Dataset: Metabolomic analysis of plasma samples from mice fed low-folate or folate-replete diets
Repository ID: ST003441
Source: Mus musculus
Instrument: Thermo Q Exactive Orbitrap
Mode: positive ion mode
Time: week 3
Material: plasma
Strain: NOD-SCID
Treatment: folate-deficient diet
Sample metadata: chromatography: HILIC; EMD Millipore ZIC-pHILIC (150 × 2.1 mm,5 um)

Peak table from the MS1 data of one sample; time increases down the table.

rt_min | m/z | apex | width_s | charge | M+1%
9.79 | 332.038 | 2.7e5 | 11 | - | -
9.79 | 212.177 | 2.5e5 | 28 | - | -
9.79 | 456.248 | 2.3e5 | 13 | - | -
9.79 | 168.033 | 2.0e5 | 6 | - | -
9.79 | 184.027 | 1.5e5 | 5 | - | -
9.79 | 309.983 | 1.4e5 | 7 | - | -
9.79 | 99.935 | 1.3e5 | 11 | - | -
9.81 | 310.056 | 7.1e5 | 11 | - | -
9.81 | 150.014 | 5.5e5 | 11 | - | -
9.81 | 968.805 | 5.3e5 | 8 | - | -
9.81 | 92.046 | 2.6e5 | 7 | - | -
9.81 | 423.183 | 2.3e5 | 47 | - | -
9.83 | 212.106 | 5.9e5 | 40 | - | -
9.83 | 900.421 | 5.6e5 | 16 | 2 | 54
9.83 | 909.907 | 4.2e5 | 14 | - | -
9.83 | 270.064 | 3.9e5 | 12 | - | -
9.83 | 384.114 | 2.8e5 | 11 | - | -
9.83 | 212.012 | 2.6e5 | 14 | - | -
9.83 | 327.008 | 2.6e5 | 653 | - | -
9.83 | 238.045 | 2.4e5 | 8 | - | -
9.83 | 150.076 | 1.9e5 | 7 | - | -
9.85 | 681.993 | 4.4e5 | 9 | - | -
9.85 | 216.063 | 3.3e5 | 12 | - | -
9.85 | 121.966 | 2.8e5 | 163 | - | -
9.87 | 871.726 | 1.6e5 | 15 | - | -
9.89 | 968.472 | 6.2e5 | 14 | - | -
9.89 | 159.129 | 4.7e5 | 12 | - | -
9.89 | 176.165 | 3.6e5 | 15 | - | -
9.89 | 198.038 | 2.7e5 | 12 | - | -
9.89 | 970.809 | 2.3e5 | 21 | - | -
9.89 | 125.090 | 1.4e5 | 97 | - | -
9.91 | 159.071 | 1.0e6 | 9 | - | -
9.91 | 89.055 | 7.4e5 | 11 | - | -
9.91 | 168.069 | 5.9e5 | 7 | - | -
9.91 | 969.030 | 4.4e5 | 14 | - | -
9.91 | 199.082 | 3.5e5 | 12 | - | -
9.91 | 792.272 | 2.7e5 | 14 | - | -
9.91 | 215.062 | 2.5e5 | 16 | - | -
9.91 | 192.024 | 2.3e5 | 13 | - | -
9.91 | 388.194 | 2.3e5 | 13 | - | -
9.93 | 141.066 | 1.2e6 | 15 | - | -
9.93 | 200.103 | 1.1e6 | 13 | - | -
9.93 | 130.098 | 9.9e5 | 13 | - | -
9.93 | 107.065 | 5.1e5 | 12 | - | -
9.93 | 153.071 | 3.9e5 | 11 | - | -
9.93 | 181.058 | 3.6e5 | 14 | - | -
9.93 | 216.057 | 3.6e5 | 14 | - | -
9.93 | 785.587 | 3.3e5 | 7 | - | -
9.93 | 236.041 | 2.6e5 | 11 | - | -
9.93 | 186.124 | 2.1e5 | 138 | - | -
9.95 | 177.101 | 1.2e6 | 14 | - | -
9.95 | 351.198 | 1.1e6 | 9 | - | -
9.95 | 158.093 | 5.3e5 | 14 | - | -
9.95 | 142.050 | 4.5e5 | 14 | - | -
9.95 | 152.047 | 4.4e5 | 247 | - | -
9.95 | 395.162 | 4.0e5 | 8 | - | -
9.95 | 149.057 | 3.4e5 | 9 | - | -
9.95 | 806.567 | 2.6e5 | 42 | - | -
9.95 | 750.246 | 2.3e5 | 23 | - | -
9.95 | 417.144 | 1.8e5 | 5 | - | -
9.95 | 138.052 | 1.6e5 | 14 | - | -
9.95 | 345.081 | 1.4e5 | 6 | - | -
9.95 | 162.112 | 1.3e5 | 9 | - | -
9.97 | 387.190 | 1.1e6 | 14 | - | -
9.97 | 160.074 | 1.1e6 | 13 | - | -
9.97 | 409.172 | 5.2e5 | 13 | - | -
9.97 | 791.270 | 5.1e5 | 12 | - | -
9.97 | 373.168 | 3.7e5 | 7 | - | -
9.97 | 153.064 | 3.4e5 | 12 | - | -
9.97 | 86.060 | 2.9e5 | 84 | - | -
9.97 | 744.536 | 2.3e5 | 16 | - | -
9.97 | 138.055 | 1.2e5 | 7 | - | -
9.99 | 246.145 | 4.6e5 | 13 | - | -
9.99 | 332.193 | 3.3e5 | 9 | - | -
9.99 | 875.231 | 3.0e5 | 20 | - | -
9.99 | 254.080 | 2.9e5 | 13 | - | -
9.99 | 159.065 | 1.9e5 | 14 | - | -
9.99 | 140.118 | 1.6e5 | 49 | - | -
9.99 | 271.090 | 1.5e5 | 11 | - | -
10.01 | 262.051 | 4.3e5 | 24 | - | -
10.01 | 103.955 | 2.7e5 | 116 | - | -
10.01 | 206.055 | 2.5e5 | 22 | - | -
10.01 | 803.231 | 1.9e5 | 8 | - | -
10.01 | 199.181 | 1.4e5 | 62 | - | -
10.03 | 285.119 | 8.3e5 | 13 | - | -
10.03 | 307.101 | 1.9e5 | 7 | - | -
10.03 | 803.527 | 1.7e5 | 13 | - | -
10.05 | 357.122 | 6.3e5 | 14 | - | -
10.05 | 202.180 | 2.4e5 | 244 | - | -
10.05 | 176.056 | 2.0e5 | 8 | - | -
10.07 | 873.428 | 2.5e5 | 18 | - | -
10.07 | 231.124 | 1.2e5 | 17 | - | -
10.09 | 184.058 | 5.8e5 | 8 | - | -
10.09 | 98.060 | 2.9e5 | 12 | - | -
10.09 | 178.009 | 2.6e5 | 9 | - | -
10.09 | 168.138 | 2.3e5 | 242 | - | -
10.09 | 74.096 | 2.3e5 | 29 | - | -
10.09 | 968.917 | 1.6e5 | 5 | - | -
10.09 | 206.040 | 1.5e5 | 5 | - | -
10.09 | 158.081 | 1.3e5 | 13 | - | -
